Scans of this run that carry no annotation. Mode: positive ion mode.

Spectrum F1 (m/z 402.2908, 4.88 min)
99.952 | 25 / 102.054 | 59 / 132.068 | 40 / 153.073 | 40 / 174.076 | 83 / 175.080 | 32 / 186.068 | 38 / 195.967 | 25 / 206.755 | 36 / 214.143 | 27 / 230.137 | 100 / 237.122 | 24 / 250.865 | 23 / 253.913 | 24 / 267.092 | 35 / 277.165 | 21 / 285.971 | 30 / 286.202 | 85 / 287.200 | 30 / 295.175 | 32 / 306.801 | 22 / 314.388 | 35 / 329.875 | 22 / 334.952 | 39 / 335.229 | 30 / 342.259 | 28 / 344.253 | 24 / 356.287 | 22

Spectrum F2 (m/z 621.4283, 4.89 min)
101.095 | 84 / 107.964 | 78 / 139.113 | 68 / 182.139 | 71 / 213.014 | 71 / 217.928 | 67 / 241.133 | 75 / 296.915 | 100 / 313.195 | 70 / 316.888 | 73 / 331.203 | 76 / 357.416 | 81 / 410.162 | 70 / 444.006 | 71 / 457.208 | 75 / 487.321 | 68 / 488.767 | 73 / 502.288 | 89 / 512.303 | 73 / 513.759 | 84 / 526.938 | 89 / 545.083 | 70 / 548.299 | 92 / 554.032 | 71 / 579.326 | 65 / 591.073 | 73 / 619.387 | 71 / 619.492 | 71

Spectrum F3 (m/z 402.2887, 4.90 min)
102.052 | 26 / 116.075 | 38 / 132.066 | 34 / 137.127 | 20 / 158.115 | 26 / 174.075 | 58 / 201.116 | 28 / 210.922 | 26 / 227.027 | 30 / 230.134 | 100 / 238.123 | 24 / 239.045 | 21 / 240.984 | 11 / 265.064 | 19 / 266.024 | 11 / 269.090 | 5 / 272.845 | 30 / 286.199 | 31 / 300.945 | 22 / 318.214 | 19 / 334.282 | 23 / 343.135 | 27 / 398.898 | 17

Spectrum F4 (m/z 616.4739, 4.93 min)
159.000 | 63 / 249.242 | 68 / 291.120 | 100 / 291.188 | 71 / 291.355 | 63 / 292.205 | 63 / 305.001 | 100 / 315.108 | 66 / 316.123 | 66 / 333.158 | 59 / 337.196 | 68 / 364.916 | 78 / 366.888 | 85 / 399.796 | 66 / 411.037 | 58 / 414.462 | 69 / 428.847 | 76 / 431.009 | 83 / 439.910 | 73 / 465.235 | 66 / 482.762 | 61 / 486.784 | 75 / 494.088 | 88 / 496.905 | 76 / 536.931 | 71 / 551.771 | 66 / 583.443 | 68 / 613.324 | 63

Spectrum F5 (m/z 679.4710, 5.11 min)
138.065 | 77 / 158.957 | 57 / 191.884 | 57 / 234.049 | 57 / 303.144 | 93 / 344.208 | 64 / 371.825 | 81 / 374.363 | 57 / 399.056 | 57 / 414.040 | 57 / 418.877 | 49 / 419.158 | 74 / 425.506 | 57 / 441.296 | 59 / 464.127 | 49 / 464.479 | 58 / 482.359 | 61 / 492.076 | 57 / 517.717 | 51 / 524.414 | 100 / 529.604 | 72 / 534.769 | 58 / 545.347 | 57 / 558.532 | 58 / 589.322 | 64 / 618.628 | 51 / 676.808 | 68 / 677.285 | 65

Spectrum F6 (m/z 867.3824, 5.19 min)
146.186 | 3 / 287.916 | 3 / 307.083 | 3 / 321.834 | 3 / 324.217 | 3 / 330.367 | 3 / 371.162 | 3 / 380.697 | 3 / 381.035 | 3 / 385.969 | 4 / 398.838 | 4 / 426.512 | 3 / 438.204 | 5 / 443.213 | 3 / 444.068 | 3 / 449.516 | 3 / 453.099 | 3 / 453.167 | 100 / 454.169 | 32 / 455.035 | 4 / 455.172 | 13 / 456.160 | 5 / 512.815 | 3 / 565.374 | 3 / 627.102 | 3 / 654.858 | 3 / 675.442 | 3 / 733.792 | 3

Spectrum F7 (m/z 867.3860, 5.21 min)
119.081 | 3 / 143.919 | 3 / 146.904 | 3 / 208.001 | 3 / 251.083 | 3 / 310.770 | 3 / 313.055 | 3 / 319.312 | 3 / 330.323 | 3 / 348.033 | 3 / 363.730 | 3 / 364.885 | 3 / 374.687 | 3 / 383.140 | 3 / 395.304 | 3 / 415.710 | 3 / 424.665 | 3 / 437.213 | 3 / 445.832 | 3 / 453.087 | 3 / 453.167 | 100 / 454.171 | 37 / 455.164 | 16 / 456.171 | 5 / 478.886 | 3 / 535.295 | 2 / 600.672 | 3 / 776.985 | 3

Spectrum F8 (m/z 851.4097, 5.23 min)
129.986 | 4 / 153.012 | 4 / 156.924 | 4 / 158.962 | 4 / 187.139 | 4 / 197.945 | 4 / 205.016 | 4 / 232.062 | 4 / 236.951 | 4 / 259.959 | 4 / 281.289 | 4 / 301.860 | 4 / 303.138 | 4 / 323.107 | 4 / 344.910 | 4 / 346.017 | 4 / 357.908 | 4 / 359.937 | 4 / 394.209 | 3 / 422.953 | 4 / 437.195 | 100 / 438.195 | 19 / 439.200 | 6 / 444.769 | 4 / 587.112 | 4 / 693.993 | 4 / 725.712 | 4 / 808.022 | 10

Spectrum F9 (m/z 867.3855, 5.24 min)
50.055 | 7 / 107.966 | 8 / 217.042 | 8 / 287.853 | 12 / 342.192 | 10 / 355.165 | 10 / 360.927 | 7 / 395.823 | 7 / 421.243 | 7 / 433.252 | 9 / 436.892 | 8 / 437.217 | 9 / 438.174 | 10 / 445.151 | 7 / 453.083 | 11 / 453.168 | 100 / 454.169 | 11 / 455.168 | 32 / 456.164 | 17 / 529.673 | 7 / 555.175 | 8 / 590.415 | 8 / 599.819 | 7 / 607.673 | 8 / 644.835 | 9 / 662.886 | 9 / 685.426 | 10 / 790.900 | 7

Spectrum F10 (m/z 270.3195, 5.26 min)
112.921 | 20 / 115.054 | 34 / 144.124 | 28 / 149.149 | 31 / 156.182 | 31 / 156.994 | 19 / 158.192 | 100 / 159.015 | 22 / 165.083 | 45 / 166.937 | 20 / 171.102 | 23 / 181.069 | 27 / 181.090 | 27 / 184.113 | 31 / 198.127 | 31 / 216.099 | 26 / 222.076 | 20 / 222.129 | 11 / 222.212 | 8

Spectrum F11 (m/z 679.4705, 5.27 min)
179.111 | 22 / 220.947 | 29 / 230.011 | 28 / 231.908 | 22 / 238.030 | 24 / 245.123 | 30 / 275.081 | 25 / 278.183 | 27 / 334.890 | 26 / 350.885 | 40 / 356.738 | 35 / 369.768 | 30 / 391.168 | 24 / 393.119 | 28 / 413.485 | 24 / 420.925 | 27 / 437.208 | 28 / 440.201 | 27 / 466.111 | 23 / 488.428 | 39 / 488.810 | 28 / 501.160 | 25 / 554.790 | 22 / 575.337 | 29 / 613.363 | 27 / 654.921 | 24 / 677.444 | 100 / 677.478 | 44

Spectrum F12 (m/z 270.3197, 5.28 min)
68.091 | 11 / 107.085 | 12 / 108.092 | 13 / 109.106 | 13 / 116.945 | 16 / 119.085 | 11 / 125.093 | 11 / 126.990 | 12 / 133.102 | 10 / 133.973 | 13 / 134.109 | 13 / 135.082 | 11 / 137.122 | 11 / 156.167 | 14 / 158.123 | 10 / 158.191 | 75 / 166.076 | 11 / 180.935 | 10 / 184.100 | 14 / 185.127 | 11 / 195.138 | 12 / 196.106 | 11 / 198.118 | 14 / 200.000 | 12 / 213.104 | 12 / 214.085 | 14 / 224.989 | 12 / 270.317 | 100

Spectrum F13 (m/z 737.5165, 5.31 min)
162.997 | 70 / 235.776 | 49 / 249.123 | 9 / 295.141 | 56 / 297.114 | 67 / 315.203 | 51 / 320.063 | 30 / 323.769 | 19 / 331.979 | 61 / 334.762 | 37 / 382.435 | 67 / 386.079 | 63 / 386.106 | 37 / 389.300 | 72 / 424.870 | 65 / 437.962 | 40 / 485.503 | 25 / 510.884 | 42 / 515.980 | 37 / 519.844 | 40 / 523.717 | 33 / 529.018 | 44 / 537.899 | 53 / 580.739 | 68 / 596.747 | 60 / 684.379 | 100 / 707.729 | 77 / 734.385 | 63

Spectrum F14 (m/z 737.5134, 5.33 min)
160.078 | 100 / 277.927 | 82 / 345.798 | 54 / 351.182 | 56 / 370.148 | 59 / 377.879 | 79 / 391.046 | 75 / 410.319 | 57 / 436.239 | 69 / 481.263 | 51 / 488.846 | 56 / 489.841 | 85 / 495.119 | 43 / 502.783 | 67 / 535.216 | 44 / 561.029 | 54 / 568.212 | 64 / 577.827 | 39 / 611.171 | 69 / 650.396 | 39 / 665.568 | 43 / 690.385 | 49 / 693.270 | 44 / 696.701 | 44 / 727.954 | 41 / 730.809 | 41 / 731.417 | 54 / 732.693 | 41

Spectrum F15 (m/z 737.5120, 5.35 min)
172.972 | 62 / 303.245 | 100 / 323.791 | 73 / 324.708 | 57 / 379.793 | 65 / 389.257 | 53 / 413.279 | 60 / 438.200 | 87 / 439.204 | 53 / 470.793 | 73 / 470.910 | 55 / 476.733 | 55 / 511.307 | 55 / 529.238 | 63 / 551.276 | 63 / 587.256 | 68 / 623.728 | 58 / 637.743 | 55 / 661.022 | 67 / 662.466 | 75 / 667.053 | 58 / 680.713 | 52 / 690.673 | 60 / 691.719 | 58 / 694.313 | 68 / 734.305 | 62 / 734.439 | 53 / 735.465 | 53

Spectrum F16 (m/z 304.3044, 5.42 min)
78.092 | 16 / 91.055 | 51 / 92.061 | 20 / 115.046 | 18 / 116.050 | 15 / 119.035 | 15 / 134.940 | 17 / 140.905 | 16 / 142.089 | 16 / 144.043 | 30 / 155.973 | 16 / 160.943 | 19 / 184.984 | 22 / 194.913 | 25 / 194.970 | 15 / 196.966 | 17 / 211.956 | 19 / 212.236 | 100 / 213.244 | 19 / 215.067 | 21 / 222.962 | 17 / 224.964 | 28 / 237.952 | 15 / 259.154 | 20 / 275.967 | 17 / 291.175 | 18 / 301.885 | 21 / 302.275 | 15

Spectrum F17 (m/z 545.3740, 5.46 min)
95.010 | 41 / 133.067 | 39 / 165.088 | 37 / 213.974 | 21 / 239.017 | 12 / 249.097 | 31 / 253.913 | 17 / 268.167 | 38 / 288.136 | 35 / 300.886 | 26 / 323.175 | 34 / 325.081 | 36 / 327.901 | 26 / 328.005 | 11 / 338.311 | 24 / 357.137 | 29 / 425.170 | 30 / 437.179 | 27 / 446.118 | 36 / 449.896 | 27 / 478.886 | 31 / 499.433 | 16 / 542.400 | 25 / 542.623 | 35 / 543.272 | 35 / 545.366 | 100

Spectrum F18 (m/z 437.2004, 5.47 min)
107.083 | 44 / 119.964 | 47 / 133.030 | 42 / 133.067 | 100 / 134.064 | 45 / 135.072 | 42 / 140.917 | 42 / 163.028 | 66 / 168.037 | 45 / 172.127 | 45 / 183.104 | 48 / 189.003 | 71 / 213.087 | 52 / 217.949 | 43 / 224.011 | 53 / 225.046 | 47 / 228.119 | 58 / 233.049 | 57 / 239.134 | 51 / 247.053 | 44 / 258.894 | 47 / 303.113 | 91 / 328.225 | 54 / 335.866 | 48 / 338.945 | 48 / 339.062 | 51 / 358.820 | 49 / 420.231 | 63

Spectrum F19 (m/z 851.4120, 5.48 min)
162.170 | 7 / 165.943 | 10 / 231.250 | 11 / 236.097 | 7 / 258.949 | 7 / 268.108 | 8 / 284.909 | 9 / 303.114 | 8 / 323.164 | 10 / 380.857 | 7 / 381.125 | 7 / 398.973 | 10 / 401.362 | 7 / 406.297 | 7 / 437.129 | 7 / 437.192 | 100 / 438.197 | 56 / 439.201 | 17 / 450.732 | 11 / 453.203 | 8 / 481.053 | 7 / 492.841 | 8 / 563.984 | 7 / 590.052 | 7 / 675.985 | 7 / 677.021 | 10 / 732.332 | 7 / 808.020 | 16

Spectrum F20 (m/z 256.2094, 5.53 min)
45.000 | 19 / 109.075 | 14 / 110.967 | 13 / 127.934 | 22 / 128.064 | 17 / 134.998 | 16 / 155.069 | 16 / 156.081 | 22 / 160.010 | 14 / 161.993 | 11 / 164.998 | 15 / 167.063 | 11 / 167.910 | 15 / 170.100 | 15 / 171.106 | 100 / 181.013 | 11 / 183.040 | 17 / 184.113 | 25 / 185.133 | 15 / 186.125 | 13 / 187.096 | 15 / 191.067 | 16 / 198.923 | 16 / 209.137 | 17 / 217.943 | 12 / 225.963 | 14 / 226.140 | 14 / 238.276 | 14

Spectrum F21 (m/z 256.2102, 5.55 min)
86.043 | 38 / 86.059 | 30 / 105.072 | 29 / 110.937 | 55 / 118.918 | 39 / 136.964 | 38 / 139.881 | 46 / 143.072 | 36 / 145.089 | 44 / 148.074 | 32 / 155.079 | 41 / 156.078 | 43 / 157.091 | 46 / 168.085 | 31 / 169.026 | 39 / 169.795 | 10 / 170.097 | 43 / 171.105 | 100 / 172.102 | 69 / 179.084 | 43 / 179.988 | 30 / 180.921 | 40 / 184.116 | 39 / 185.114 | 43 / 224.112 | 27

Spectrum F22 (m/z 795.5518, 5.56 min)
148.038 | 12 / 193.844 | 14 / 261.862 | 14 / 288.924 | 15 / 306.787 | 12 / 348.754 | 12 / 356.126 | 12 / 364.114 | 10 / 366.937 | 14 / 371.250 | 13 / 409.879 | 11 / 441.827 | 18 / 447.299 | 10 / 450.204 | 14 / 461.105 | 13 / 480.359 | 12 / 484.131 | 13 / 516.776 | 13 / 521.247 | 20 / 528.986 | 16 / 544.729 | 12 / 565.114 | 23 / 615.731 | 14 / 623.052 | 14 / 645.092 | 11 / 661.436 | 15 / 663.285 | 19 / 795.542 | 100

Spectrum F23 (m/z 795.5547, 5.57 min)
189.017 | 8 / 197.970 | 6 / 223.088 | 7 / 268.881 | 9 / 309.077 | 7 / 319.045 | 6 / 356.084 | 7 / 380.122 | 9 / 386.086 | 14 / 406.838 | 7 / 418.881 | 7 / 423.050 | 7 / 430.732 | 8 / 484.853 | 9 / 564.801 | 6 / 596.790 | 6 / 615.938 | 6 / 625.000 | 8 / 659.298 | 7 / 664.757 | 7 / 683.733 | 9 / 686.384 | 6 / 687.688 | 6 / 713.522 | 6 / 748.458 | 8 / 770.430 | 7 / 793.386 | 6 / 795.547 | 100

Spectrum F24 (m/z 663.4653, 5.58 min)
97.988 | 51 / 159.108 | 37 / 199.041 | 50 / 250.194 | 40 / 271.144 | 40 / 308.343 | 46 / 311.117 | 42 / 326.158 | 52 / 327.090 | 46 / 341.363 | 47 / 348.107 | 49 / 375.808 | 43 / 383.140 | 81 / 398.062 | 52 / 399.115 | 46 / 419.191 | 38 / 427.265 | 48 / 428.121 | 54 / 437.208 | 46 / 465.861 | 39 / 495.253 | 81 / 496.265 | 100 / 515.320 | 47 / 517.889 | 46 / 551.325 | 62 / 567.055 | 41 / 580.096 | 43 / 607.407 | 51

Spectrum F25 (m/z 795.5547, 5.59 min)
142.937 | 69 / 189.014 | 65 / 227.077 | 71 / 240.947 | 62 / 259.022 | 87 / 278.133 | 60 / 311.118 | 80 / 325.975 | 93 / 332.189 | 64 / 387.155 | 78 / 392.325 | 91 / 405.342 | 100 / 437.201 | 85 / 439.871 | 58 / 456.871 | 76 / 459.137 | 60 / 466.140 | 80 / 481.900 | 64 / 540.926 | 60 / 548.721 | 76 / 564.791 | 56 / 571.052 | 60 / 652.620 | 58 / 739.312 | 65 / 747.489 | 62 / 765.515 | 60 / 779.405 | 78 / 789.500 | 64

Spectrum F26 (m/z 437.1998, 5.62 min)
123.122 | 54 / 133.067 | 42 / 135.083 | 87 / 145.043 | 32 / 148.896 | 32 / 151.009 | 44 / 153.024 | 40 / 204.970 | 33 / 229.278 | 35 / 231.986 | 51 / 248.915 | 38 / 251.054 | 32 / 258.990 | 33 / 265.028 | 31 / 281.920 | 32 / 301.791 | 42 / 303.113 | 29 / 332.871 | 33 / 337.901 | 28 / 353.217 | 37 / 353.958 | 41 / 368.892 | 40 / 375.226 | 32 / 382.988 | 30 / 389.167 | 29 / 391.156 | 39 / 392.312 | 86 / 437.204 | 100

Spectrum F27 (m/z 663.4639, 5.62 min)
132.987 | 27 / 204.181 | 31 / 229.902 | 34 / 251.051 | 29 / 319.006 | 27 / 327.079 | 30 / 328.084 | 33 / 330.996 | 26 / 346.883 | 24 / 347.031 | 29 / 352.290 | 32 / 383.131 | 27 / 422.866 | 28 / 437.182 | 63 / 438.053 | 27 / 438.203 | 36 / 439.191 | 25 / 439.237 | 44 / 439.346 | 24 / 495.272 | 100 / 496.267 | 91 / 528.099 | 28 / 551.329 | 40 / 552.327 | 25 / 580.255 | 30 / 607.405 | 25 / 608.370 | 45 / 608.414 | 32

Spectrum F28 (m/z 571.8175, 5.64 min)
104.050 | 10 / 105.057 | 9 / 121.053 | 7 / 130.066 | 4 / 131.074 | 4 / 132.081 | 5 / 133.052 | 5 / 145.089 | 6 / 146.098 | 5 / 148.078 | 6 / 162.057 | 7 / 163.063 | 10 / 163.098 | 11 / 176.071 | 11 / 191.093 | 11 / 219.962 | 13 / 230.955 | 7 / 231.962 | 67 / 232.965 | 6 / 247.957 | 100 / 248.960 | 9 / 271.958 | 8 / 290.004 | 8 / 317.998 | 31 / 319.002 | 4 / 357.859 | 11 / 358.866 | 13 / 398.857 | 5

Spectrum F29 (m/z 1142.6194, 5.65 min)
147.100 | 2 / 163.062 | 8 / 173.079 | 2 / 191.096 | 15 / 231.961 | 12 / 247.957 | 23 / 271.994 | 3 / 290.003 | 12 / 317.999 | 72 / 319.001 | 9 / 320.009 | 2 / 357.856 | 4 / 358.867 | 10 / 398.862 | 4 / 444.904 | 100 / 445.904 | 15 / 446.912 | 2 / 571.808 | 22 / 572.806 | 3

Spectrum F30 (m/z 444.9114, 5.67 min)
65.992 | 13 / 70.963 | 13 / 93.056 | 21 / 104.050 | 12 / 106.070 | 14 / 116.051 | 15 / 132.086 | 15 / 144.078 | 12 / 145.086 | 23 / 149.047 | 13 / 157.093 | 12 / 163.102 | 26 / 164.033 | 13 / 164.069 | 14 / 164.097 | 12 / 191.092 | 13 / 219.959 | 21 / 230.957 | 33 / 231.959 | 96 / 247.957 | 100 / 248.957 | 18 / 259.957 | 20 / 275.972 | 15 / 288.962 | 13 / 317.996 | 42 / 332.189 | 13 / 357.854 | 22 / 386.834 | 13

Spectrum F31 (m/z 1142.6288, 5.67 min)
148.076 | 3 / 163.062 | 4 / 163.099 | 3 / 191.093 | 16 / 192.096 | 2 / 231.962 | 14 / 232.968 | 3 / 247.956 | 27 / 248.961 | 2 / 259.956 | 3 / 271.994 | 2 / 290.003 | 10 / 291.012 | 2 / 317.999 | 100 / 319.003 | 10 / 358.869 | 8 / 398.859 | 7 / 444.904 | 66 / 445.907 | 11 / 571.808 | 16

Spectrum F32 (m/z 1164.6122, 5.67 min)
231.959 | 12 / 243.142 | 11 / 250.849 | 21 / 252.276 | 11 / 318.000 | 10 / 347.116 | 12 / 445.104 | 14 / 466.880 | 11 / 519.217 | 12 / 533.619 | 11 / 536.225 | 11 / 586.465 | 4 / 591.348 | 4 / 593.794 | 100 / 594.752 | 15 / 594.807 | 11 / 608.291 | 10 / 611.751 | 13 / 611.830 | 8 / 616.778 | 8 / 631.760 | 13 / 744.934 | 16 / 792.461 | 20 / 896.733 | 7

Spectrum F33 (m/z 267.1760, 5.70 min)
98.918 | 11 / 98.985 | 100 / 105.072 | 8 / 139.888 | 13 / 152.043 | 17 / 156.979 | 11 / 160.938 | 13 / 171.038 | 9 / 176.082 | 12 / 196.109 | 9 / 197.013 | 13 / 203.852 | 7 / 204.178 | 3 / 215.087 | 12 / 227.101 | 17

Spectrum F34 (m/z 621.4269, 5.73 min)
128.962 | 93 / 135.009 | 15 / 141.096 | 83 / 193.080 | 45 / 223.061 | 73 / 233.091 | 87 / 239.128 | 70 / 288.079 | 75 / 291.157 | 100 / 353.951 | 78 / 360.231 | 62 / 360.817 | 78 / 377.056 | 80 / 378.808 | 63 / 380.324 | 50 / 399.215 | 90 / 431.228 | 57 / 445.321 | 8 / 448.866 | 45 / 472.284 | 43 / 476.306 | 38 / 482.761 | 55 / 516.305 | 63 / 563.955 | 55 / 579.358 | 35 / 591.382 | 73 / 600.219 | 60 / 619.351 | 73

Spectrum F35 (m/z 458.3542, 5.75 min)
102.060 | 56 / 116.087 | 19 / 123.858 | 43 / 144.026 | 17 / 153.026 | 21 / 158.119 | 43 / 174.074 | 26 / 191.193 | 22 / 226.178 | 34 / 230.142 | 100 / 240.033 | 16 / 261.154 | 26 / 268.144 | 21 / 275.160 | 18 / 286.206 | 43 / 298.821 | 31 / 339.208 | 24 / 341.213 | 39 / 342.272 | 27 / 344.267 | 15 / 355.236 | 29 / 393.028 | 29 / 395.787 | 14 / 399.227 | 23 / 418.197 | 28 / 421.272 | 35 / 441.058 | 29 / 456.284 | 33

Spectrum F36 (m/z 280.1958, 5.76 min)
92.948 | 28 / 95.092 | 27 / 110.099 | 50 / 111.101 | 26 / 119.096 | 29 / 120.080 | 27 / 123.082 | 31 / 136.071 | 33 / 136.113 | 33 / 137.057 | 28 / 142.123 | 26 / 150.091 | 100 / 152.107 | 61 / 157.088 | 25 / 182.115 | 27 / 194.079 | 77 / 195.088 | 93 / 196.090 | 24 / 203.091 | 26 / 208.113 | 24 / 210.138 | 26 / 222.126 | 28 / 224.128 | 93 / 225.131 | 44 / 226.119 | 23 / 230.936 | 26 / 236.146 | 28 / 280.196 | 41

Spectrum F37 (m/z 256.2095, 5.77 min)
65.882 | 13 / 107.035 | 24 / 114.070 | 11 / 120.895 | 15 / 128.064 | 18 / 129.075 | 19 / 135.989 | 29 / 153.061 | 22 / 154.062 | 21 / 156.076 | 16 / 157.083 | 15 / 158.103 | 36 / 160.114 | 17 / 160.910 | 14 / 165.070 | 22 / 166.071 | 16 / 171.104 | 100 / 172.107 | 22 / 173.115 | 17 / 184.111 | 57 / 189.938 | 20 / 191.078 | 13 / 197.100 | 14 / 198.128 | 18 / 200.076 | 12 / 202.091 | 11 / 203.099 | 15 / 212.134 | 19

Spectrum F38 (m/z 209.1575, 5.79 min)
93.072 | 34 / 100.021 | 31 / 106.068 | 43 / 107.087 | 67 / 108.090 | 33 / 120.102 | 45 / 121.096 | 37 / 123.113 | 36 / 125.097 | 44 / 127.041 | 29 / 128.062 | 37 / 135.913 | 41 / 137.132 | 36 / 138.103 | 39 / 145.898 | 40 / 147.117 | 38 / 150.101 | 30 / 150.140 | 36 / 151.112 | 36 / 153.083 | 34 / 158.937 | 41 / 159.070 | 41 / 161.097 | 41 / 165.124 | 47 / 179.109 | 100 / 180.109 | 36 / 193.123 | 42 / 194.132 | 36

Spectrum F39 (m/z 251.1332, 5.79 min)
48.029 | 27 / 77.005 | 35 / 91.060 | 26 / 105.070 | 72 / 117.059 | 37 / 121.068 | 41 / 123.159 | 43 / 133.060 | 100 / 134.067 | 48 / 149.091 | 38 / 152.950 | 34 / 167.908 | 35 / 178.082 | 40 / 179.031 | 35 / 194.085 | 35 / 204.144 | 37 / 206.108 | 34 / 210.065 | 53 / 230.201 | 52

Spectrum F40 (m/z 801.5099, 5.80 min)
158.947 | 29 / 170.099 | 25 / 174.054 | 21 / 231.063 | 21 / 273.121 | 21 / 351.044 | 18 / 373.059 | 25 / 374.871 | 18 / 407.189 | 82 / 410.210 | 21 / 413.283 | 17 / 417.217 | 19 / 419.211 | 23 / 420.170 | 21 / 423.153 | 17 / 462.307 | 17 / 465.870 | 20 / 469.309 | 17 / 503.672 | 27 / 567.126 | 30 / 636.025 | 17 / 675.039 | 22 / 681.082 | 29 / 709.944 | 25 / 717.052 | 26 / 755.784 | 27 / 798.333 | 25 / 801.503 | 100

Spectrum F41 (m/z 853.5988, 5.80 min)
299.909 | 15 / 307.087 | 13 / 318.807 | 11 / 326.173 | 12 / 379.878 | 14 / 403.121 | 15 / 407.169 | 34 / 408.173 | 12 / 416.872 | 13 / 423.151 | 11 / 446.138 | 10 / 450.821 | 11 / 519.453 | 13 / 573.820 | 14 / 611.855 | 10 / 612.771 | 13 / 651.742 | 13 / 661.088 | 13 / 684.197 | 10 / 690.762 | 14 / 774.474 | 13 / 807.995 | 20 / 808.069 | 10 / 808.969 | 11 / 809.071 | 12 / 834.988 | 10 / 851.163 | 10 / 853.593 | 100

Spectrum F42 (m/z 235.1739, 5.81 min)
53.966 | 14 / 91.053 | 28 / 93.965 | 16 / 95.053 | 16 / 98.973 | 13 / 107.050 | 40 / 120.093 | 18 / 121.065 | 13 / 122.078 | 17 / 122.117 | 14 / 123.045 | 18 / 131.089 | 18 / 133.064 | 18 / 133.104 | 13 / 135.043 | 14 / 147.006 | 15 / 149.091 | 14 / 163.998 | 15 / 167.042 | 15 / 179.105 | 100 / 180.107 | 16 / 187.109 | 15 / 191.107 | 17 / 204.076 | 13 / 206.066 | 14 / 206.091 | 14 / 206.128 | 17 / 207.035 | 15

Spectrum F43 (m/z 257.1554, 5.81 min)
105.021 | 13 / 118.994 | 43 / 126.954 | 52 / 135.116 | 55 / 161.123 | 51 / 171.107 | 100 / 173.110 | 17 / 179.911 | 39 / 184.100 | 48 / 255.107 | 48

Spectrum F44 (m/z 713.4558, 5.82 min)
79.983 | 64 / 156.077 | 51 / 171.058 | 47 / 171.116 | 78 / 217.095 | 43 / 244.137 | 65 / 273.127 | 63 / 312.130 | 42 / 315.182 | 60 / 331.892 | 45 / 353.921 | 41 / 358.896 | 42 / 371.178 | 49 / 375.207 | 40 / 407.181 | 100 / 407.216 | 47 / 419.236 | 53 / 423.141 | 43 / 427.216 | 46 / 431.331 | 59 / 435.180 | 61 / 465.168 | 52 / 495.039 | 52 / 564.026 | 41 / 604.170 | 43 / 656.292 | 41 / 690.866 | 47 / 708.280 | 47

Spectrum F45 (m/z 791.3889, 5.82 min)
158.962 | 33 / 215.064 | 18 / 221.928 | 19 / 280.795 | 29 / 289.140 | 20 / 319.219 | 21 / 320.116 | 24 / 355.127 | 19 / 357.178 | 29 / 360.065 | 20 / 382.303 | 19 / 388.963 | 16 / 404.790 | 16 / 406.325 | 17 / 406.931 | 17 / 407.184 | 100 / 408.185 | 86 / 409.171 | 22 / 409.203 | 17 / 425.782 | 18 / 459.944 | 24 / 507.162 | 19 / 513.258 | 16 / 518.130 | 28 / 537.014 | 21 / 658.706 | 16 / 686.349 | 19 / 738.209 | 18

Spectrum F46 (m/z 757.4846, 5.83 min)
98.975 | 61 / 117.093 | 94 / 135.001 | 94 / 261.102 | 66 / 268.845 | 77 / 287.157 | 61 / 320.138 | 61 / 344.973 | 100 / 345.025 | 95 / 349.956 | 89 / 352.111 | 55 / 359.722 | 52 / 372.240 | 92 / 376.252 | 73 / 411.174 | 68 / 436.822 | 61 / 451.371 | 68 / 466.223 | 61 / 468.900 | 53 / 481.865 | 56 / 489.876 | 65 / 530.737 | 50 / 573.105 | 56 / 646.301 | 66 / 651.061 | 58 / 664.388 | 53 / 686.474 | 58 / 687.716 | 69

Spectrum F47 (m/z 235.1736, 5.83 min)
48.054 | 18 / 88.035 | 15 / 101.950 | 13 / 102.961 | 13 / 105.076 | 13 / 107.050 | 41 / 107.087 | 13 / 122.103 | 13 / 123.045 | 21 / 128.057 | 13 / 129.958 | 19 / 133.067 | 16 / 135.086 | 39 / 146.073 | 13 / 147.114 | 18 / 149.060 | 26 / 149.134 | 16 / 150.050 | 13 / 159.078 | 14 / 159.945 | 14 / 160.005 | 17 / 163.078 | 20 / 172.951 | 15 / 177.090 | 23 / 179.106 | 100 / 180.110 | 22 / 183.037 | 16 / 191.075 | 17

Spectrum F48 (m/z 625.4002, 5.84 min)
84.999 | 7 / 127.035 | 10 / 142.065 | 7 / 148.962 | 7 / 185.078 | 8 / 215.100 | 7 / 232.114 | 8 / 243.127 | 7 / 259.103 | 6 / 271.141 | 7 / 288.160 | 8 / 292.926 | 7 / 315.147 | 7 / 316.848 | 8 / 338.095 | 7 / 354.748 | 7 / 356.712 | 8 / 399.788 | 7 / 453.165 | 6 / 484.039 | 7 / 485.775 | 6 / 511.451 | 7 / 553.217 | 7 / 570.749 | 6 / 621.434 | 7 / 621.910 | 9 / 623.301 | 7 / 625.393 | 100

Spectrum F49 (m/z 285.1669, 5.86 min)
93.070 | 13 / 95.050 | 32 / 102.928 | 10 / 107.050 | 15 / 107.087 | 13 / 118.075 | 15 / 120.088 | 17 / 140.945 | 14 / 141.002 | 16 / 147.117 | 24 / 164.916 | 13 / 165.164 | 13 / 166.061 | 11 / 173.036 | 100 / 174.034 | 15 / 184.113 | 15 / 185.125 | 41 / 186.136 | 17 / 191.934 | 15 / 196.109 | 15 / 198.136 | 14 / 198.923 | 12 / 199.134 | 14 / 212.144 | 12 / 222.055 | 13 / 224.136 | 14 / 242.166 | 14 / 269.109 | 12

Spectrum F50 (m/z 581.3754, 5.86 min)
127.039 | 58 / 139.070 | 47 / 149.044 | 46 / 155.064 | 89 / 155.893 | 53 / 158.972 | 67 / 159.058 | 58 / 171.058 | 100 / 183.102 | 67 / 186.090 | 75 / 195.085 | 44 / 215.087 | 51 / 218.975 | 47 / 243.124 | 47 / 269.158 | 55 / 271.852 | 48 / 284.116 | 51 / 285.029 | 49 / 304.813 | 49 / 307.135 | 52 / 331.181 | 65 / 357.137 | 44 / 364.197 | 54 / 372.332 | 45 / 470.245 | 46 / 475.091 | 48 / 509.279 | 49 / 510.284 | 60

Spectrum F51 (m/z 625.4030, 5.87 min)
107.050 | 87 / 161.889 | 64 / 185.076 | 64 / 215.090 | 89 / 216.093 | 71 / 227.032 | 82 / 234.902 | 80 / 286.796 | 55 / 309.032 | 56 / 326.335 | 80 / 331.174 | 73 / 346.146 | 53 / 354.063 | 60 / 362.816 | 64 / 372.175 | 51 / 381.303 | 80 / 391.183 | 53 / 394.173 | 51 / 404.425 | 100 / 406.184 | 60 / 406.786 | 56 / 421.210 | 73 / 514.250 | 76 / 554.340 | 55 / 563.289 | 55 / 598.635 | 91 / 622.420 | 55 / 623.419 | 55

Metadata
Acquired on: maXis
Preparation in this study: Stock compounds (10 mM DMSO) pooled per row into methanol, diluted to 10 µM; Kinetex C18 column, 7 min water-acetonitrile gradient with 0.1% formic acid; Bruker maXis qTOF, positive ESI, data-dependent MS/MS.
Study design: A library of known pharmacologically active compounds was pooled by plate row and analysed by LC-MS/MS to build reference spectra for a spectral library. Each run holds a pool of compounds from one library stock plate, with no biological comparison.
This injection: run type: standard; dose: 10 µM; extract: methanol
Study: NIH Pharmacologically Active Library
MassIVE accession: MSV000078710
